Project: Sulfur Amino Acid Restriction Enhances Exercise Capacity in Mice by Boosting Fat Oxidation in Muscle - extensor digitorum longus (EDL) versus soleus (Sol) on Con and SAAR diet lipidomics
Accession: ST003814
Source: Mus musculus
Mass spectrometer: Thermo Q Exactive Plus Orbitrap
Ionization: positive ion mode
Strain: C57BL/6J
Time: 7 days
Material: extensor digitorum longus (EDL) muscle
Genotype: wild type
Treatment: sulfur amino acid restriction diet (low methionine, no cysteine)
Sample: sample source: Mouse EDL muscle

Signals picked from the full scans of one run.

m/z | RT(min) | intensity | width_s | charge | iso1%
264.268 | 15.50 | 2.2e6 | 11 | 1 | 20
523.473 | 15.50 | 1.5e6 | 11 | 1 | 38
313.274 | 15.50 | 1.2e6 | 11 | 1 | 22
746.606 | 15.50 | 1.1e6 | 11 | 1 | 45
716.559 | 15.50 | 9.4e5 | 11 | 1 | 48
285.242 | 15.50 | 8.9e5 | 10 | - | -
667.673 | 15.50 | 8.5e5 | 10 | 1 | 56
530.530 | 15.50 | 8.0e5 | 10 | 1 | 36
624.604 | 15.50 | 7.4e5 | 8 | 1 | 39
808.585 | 15.50 | 6.5e5 | 18 | - | -
655.635 | 15.50 | 5.5e5 | 10 | 1 | 50
700.542 | 15.50 | 5.3e5 | 8 | - | -
640.588 | 15.50 | 4.2e5 | 11 | - | -
563.228 | 15.50 | 3.9e5 | 10 | 1 | 41
496.509 | 15.50 | 3.9e5 | 22 | 1 | 42
618.513 | 15.50 | 3.5e5 | 22 | 1 | 44
652.542 | 15.50 | 3.4e5 | 7 | - | -
486.395 | 15.50 | 3.3e5 | 7 | - | -
648.605 | 15.50 | 3.1e5 | 7 | - | -
662.620 | 15.50 | 2.9e5 | 7 | - | -
711.660 | 15.50 | 2.9e5 | 8 | 1 | 54
480.384 | 15.50 | 2.4e5 | 8 | - | -
784.730 | 15.52 | 2.0e6 | 32 | 1 | 54
730.682 | 15.52 | 1.1e6 | 33 | 1 | 50
490.389 | 15.52 | 8.5e5 | 33 | - | -
714.557 | 15.52 | 7.2e5 | 10 | 1 | 50
464.374 | 15.52 | 7.1e5 | 24 | 1 | 37
783.672 | 15.52 | 5.5e5 | 24 | 1 | 61
754.740 | 15.52 | 5.1e5 | 33 | - | -
611.609 | 15.52 | 3.6e5 | 8 | - | -
734.615 | 15.52 | 3.5e5 | 8 | 1 | 48
697.645 | 15.52 | 3.2e5 | 13 | 1 | 43
738.746 | 15.52 | 3.2e5 | 29 | - | -
524.541 | 15.52 | 2.8e5 | 13 | - | -
446.399 | 15.52 | 2.4e5 | 7 | - | -
746.678 | 15.54 | 1.9e6 | 33 | 1 | 57
773.734 | 15.54 | 1.7e6 | 21 | 1 | 25
759.673 | 15.54 | 1.5e6 | 33 | - | -
658.625 | 15.54 | 1.4e6 | 7 | 1 | 40
641.599 | 15.54 | 1.3e6 | 8 | 1 | 41
818.735 | 15.54 | 9.9e5 | 32 | - | -
728.703 | 15.54 | 9.4e5 | 7 | 1 | 59
479.483 | 15.54 | 8.6e5 | 13 | 1 | 30
790.730 | 15.54 | 7.8e5 | 21 | - | -
288.289 | 15.54 | 7.7e5 | 39 | - | -
478.389 | 15.54 | 7.3e5 | 17 | - | -
714.687 | 15.54 | 7.0e5 | 7 | 1 | 49
743.678 | 15.54 | 5.1e5 | 39 | - | -
780.756 | 15.54 | 4.9e5 | 13 | 1 | 54
432.347 | 15.54 | 4.9e5 | 8 | - | -
740.704 | 15.54 | 4.7e5 | 7 | 1 | 42
874.311 | 15.54 | 4.6e5 | 11 | 1 | 34
967.722 | 15.54 | 4.6e5 | 13 | 1 | 69
742.719 | 15.54 | 4.3e5 | 7 | 1 | 49
790.703 | 15.54 | 3.9e5 | 32 | 1 | 60
463.378 | 15.54 | 3.7e5 | 7 | - | -
769.760 | 15.54 | 3.6e5 | 32 | - | -
760.694 | 15.54 | 3.5e5 | 32 | - | -
756.698 | 15.54 | 3.5e5 | 15 | 1 | 62
782.772 | 15.54 | 3.5e5 | 22 | - | -
767.678 | 15.54 | 2.9e5 | 15 | - | -
745.702 | 15.54 | 2.9e5 | 21 | - | -
604.497 | 15.54 | 2.6e5 | 15 | - | -
787.749 | 15.57 | 6.6e5 | 21 | - | -
501.323 | 15.57 | 6.0e5 | 12 | 1 | 41
658.542 | 15.57 | 4.7e5 | 10 | 1 | 46
697.366 | 15.57 | 4.4e5 | 24 | - | -
596.525 | 15.57 | 2.5e5 | 11 | - | -
592.547 | 15.57 | 2.3e5 | 11 | - | -
800.557 | 15.59 | 1.9e6 | 11 | 1 | 50
748.622 | 15.59 | 1.6e6 | 10 | 1 | 46
376.212 | 15.59 | 7.3e5 | 42 | - | -
384.326 | 15.59 | 5.2e5 | 42 | - | -
818.567 | 15.59 | 4.5e5 | 10 | - | -
841.651 | 15.59 | 3.8e5 | 13 | - | -
483.441 | 15.59 | 2.6e5 | 6 | - | -
939.769 | 15.59 | 2.4e5 | 15 | - | -
772.585 | 15.61 | 1.8e6 | 10 | 1 | 46
532.440 | 15.61 | 1.6e6 | 7 | 1 | 27
808.666 | 15.61 | 1.2e6 | 8 | 1 | 61
515.413 | 15.61 | 8.5e5 | 7 | - | -
864.645 | 15.61 | 7.5e5 | 18 | 1 | 59
708.577 | 15.61 | 3.6e5 | 21 | 1 | 65
737.181 | 15.61 | 2.8e5 | 17 | - | -
694.494 | 15.64 | 1.3e6 | 18 | - | -
775.545 | 15.64 | 1.0e6 | 22 | - | -
836.594 | 15.64 | 8.6e5 | 19 | - | -
740.555 | 15.64 | 7.3e5 | 18 | - | -
772.621 | 15.64 | 4.9e5 | 8 | 1 | 69
775.516 | 15.64 | 3.7e5 | 17 | - | -
787.554 | 15.64 | 3.4e5 | 22 | - | -
661.816 | 15.64 | 3.1e5 | 13 | - | -
551.306 | 15.66 | 2.1e6 | 15 | - | -
663.906 | 15.66 | 1.5e6 | 13 | - | -
496.238 | 15.66 | 9.3e5 | 14 | - | -
749.538 | 15.66 | 9.1e5 | 19 | - | -
633.402 | 15.66 | 5.1e5 | 15 | - | -
798.571 | 15.66 | 4.6e5 | 14 | - | -
608.373 | 15.66 | 4.3e5 | 11 | - | -
663.699 | 15.66 | 3.1e5 | 14 | - | -
552.309 | 15.68 | 2.1e6 | 7 | - | -
790.574 | 15.68 | 1.6e6 | 17 | 1 | 36
311.104 | 15.68 | 6.7e5 | 10 | - | -
749.900 | 15.68 | 6.3e5 | 21 | 1 | 57
806.620 | 15.68 | 6.1e5 | 11 | 1 | 64
789.532 | 15.68 | 5.8e5 | 18 | 1 | 72
681.050 | 15.68 | 5.3e5 | 7 | - | -
765.248 | 15.68 | 4.8e5 | 17 | - | -
763.897 | 15.68 | 4.5e5 | 21 | - | -
761.501 | 15.68 | 4.4e5 | 13 | - | -
786.521 | 15.68 | 3.7e5 | 13 | - | -
665.096 | 15.68 | 3.6e5 | 11 | - | -
667.447 | 15.68 | 3.2e5 | 11 | - | -
781.266 | 15.68 | 2.7e5 | 11 | - | -
778.553 | 15.71 | 1.9e6 | 15 | 1 | 63
794.547 | 15.71 | 1.8e6 | 17 | - | -
443.198 | 15.71 | 1.8e6 | 11 | 1 | 30
363.172 | 15.71 | 1.8e6 | 10 | 1 | 24
809.650 | 15.71 | 1.6e6 | 13 | 1 | 44
800.537 | 15.71 | 8.1e5 | 18 | 1 | 80
738.523 | 15.71 | 8.1e5 | 18 | 1 | 49
648.427 | 15.71 | 7.1e5 | 8 | - | -
751.221 | 15.71 | 6.6e5 | 15 | 1 | 70
647.420 | 15.71 | 5.5e5 | 13 | - | -
695.500 | 15.71 | 5.1e5 | 17 | - | -
679.915 | 15.71 | 4.3e5 | 15 | - | -
707.605 | 15.73 | 2.0e6 | 11 | 1 | 43
846.600 | 15.73 | 1.8e6 | 11 | 1 | 84
555.324 | 15.73 | 1.4e6 | 13 | - | -
724.533 | 15.73 | 1.4e6 | 15 | - | -
387.135 | 15.73 | 1.4e6 | 11 | 1 | 34
774.636 | 15.73 | 1.1e6 | 11 | 1 | 52
556.327 | 15.73 | 8.8e5 | 10 | - | -
805.572 | 15.73 | 5.8e5 | 19 | - | -
851.613 | 15.73 | 4.3e5 | 22 | - | -
864.627 | 15.73 | 3.6e5 | 19 | 1 | 57
499.261 | 15.75 | 1.8e6 | 11 | 1 | 46
704.559 | 15.75 | 1.8e6 | 13 | 1 | 56
664.997 | 15.75 | 1.0e6 | 13 | - | -
751.211 | 15.75 | 6.3e5 | 17 | - | -
611.386 | 15.75 | 5.2e5 | 11 | - | -
497.238 | 15.75 | 5.1e5 | 7 | - | -
726.523 | 15.75 | 4.7e5 | 10 | - | -
681.044 | 15.75 | 4.2e5 | 7 | - | -
795.587 | 15.75 | 2.8e5 | 10 | - | -
663.204 | 15.75 | 2.4e5 | 14 | - | -
822.579 | 15.78 | 2.0e6 | 19 | 1 | 59
794.585 | 15.78 | 3.4e5 | 18 | - | -
679.573 | 15.78 | 3.3e5 | 10 | - | -
661.824 | 15.78 | 2.5e5 | 10 | - | -
796.564 | 15.80 | 2.1e6 | 19 | 1 | 63
782.650 | 15.80 | 1.6e6 | 10 | 1 | 50
795.552 | 15.80 | 9.3e5 | 18 | - | -
784.581 | 15.80 | 8.5e5 | 19 | - | -
892.694 | 15.80 | 5.9e5 | 21 | 1 | 77
810.570 | 15.80 | 4.6e5 | 17 | - | -
701.410 | 15.82 | 5.5e5 | 18 | - | -
549.488 | 15.82 | 5.4e5 | 21 | - | -
837.599 | 15.82 | 5.4e5 | 19 | - | -
920.726 | 15.82 | 5.2e5 | 19 | - | -
794.612 | 15.82 | 4.6e5 | 8 | - | -
817.564 | 15.82 | 4.2e5 | 25 | - | -
454.368 | 15.82 | 4.0e5 | 13 | - | -
788.521 | 15.82 | 3.1e5 | 15 | - | -
790.631 | 15.85 | 1.6e6 | 8 | 1 | 51
822.642 | 15.85 | 1.5e6 | 10 | 1 | 70
804.569 | 15.85 | 1.2e6 | 19 | - | -
790.554 | 15.85 | 9.3e5 | 11 | 1 | 53
523.436 | 15.85 | 9.2e5 | 8 | - | -
822.600 | 15.85 | 5.2e5 | 8 | 1 | 68
311.258 | 15.85 | 4.1e5 | 22 | - | -
818.584 | 15.85 | 3.8e5 | 19 | - | -
735.906 | 15.85 | 3.4e5 | 15 | - | -
684.576 | 15.85 | 3.0e5 | 10 | - | -
798.600 | 15.85 | 2.9e5 | 13 | - | -
718.647 | 15.85 | 2.6e5 | 13 | - | -
620.598 | 15.85 | 2.4e5 | 6 | - | -
310.310 | 15.87 | 6.5e5 | 10 | - | -
702.321 | 15.87 | 5.5e5 | 14 | - | -
809.670 | 15.87 | 2.8e5 | 11 | - | -
826.677 | 15.89 | 1.8e6 | 15 | 1 | 60
562.556 | 15.89 | 1.0e6 | 11 | 1 | 43
667.613 | 15.89 | 7.4e5 | 94 | - | -
282.279 | 15.89 | 7.0e5 | 15 | - | -
850.609 | 15.89 | 6.1e5 | 24 | - | -
637.624 | 15.89 | 3.6e5 | 80 | - | -
808.666 | 15.89 | 3.3e5 | 11 | - | -
495.441 | 15.89 | 3.0e5 | 8 | - | -
539.446 | 15.89 | 2.8e5 | 10 | - | -
589.556 | 15.89 | 2.4e5 | 10 | - | -
740.620 | 15.92 | 1.3e6 | 10 | 1 | 56
572.525 | 15.92 | 7.8e5 | 11 | 1 | 48
686.572 | 15.92 | 7.7e5 | 7 | 1 | 57
849.600 | 15.92 | 6.3e5 | 10 | - | -
713.656 | 15.92 | 6.2e5 | 120 | 1 | 57
779.444 | 15.92 | 6.2e5 | 14 | - | -
964.781 | 15.92 | 4.8e5 | 14 | 1 | 56
964.910 | 15.92 | 3.8e5 | 144 | - | -
866.663 | 15.92 | 3.6e5 | 8 | 1 | 51
624.520 | 15.92 | 3.5e5 | 8 | - | -
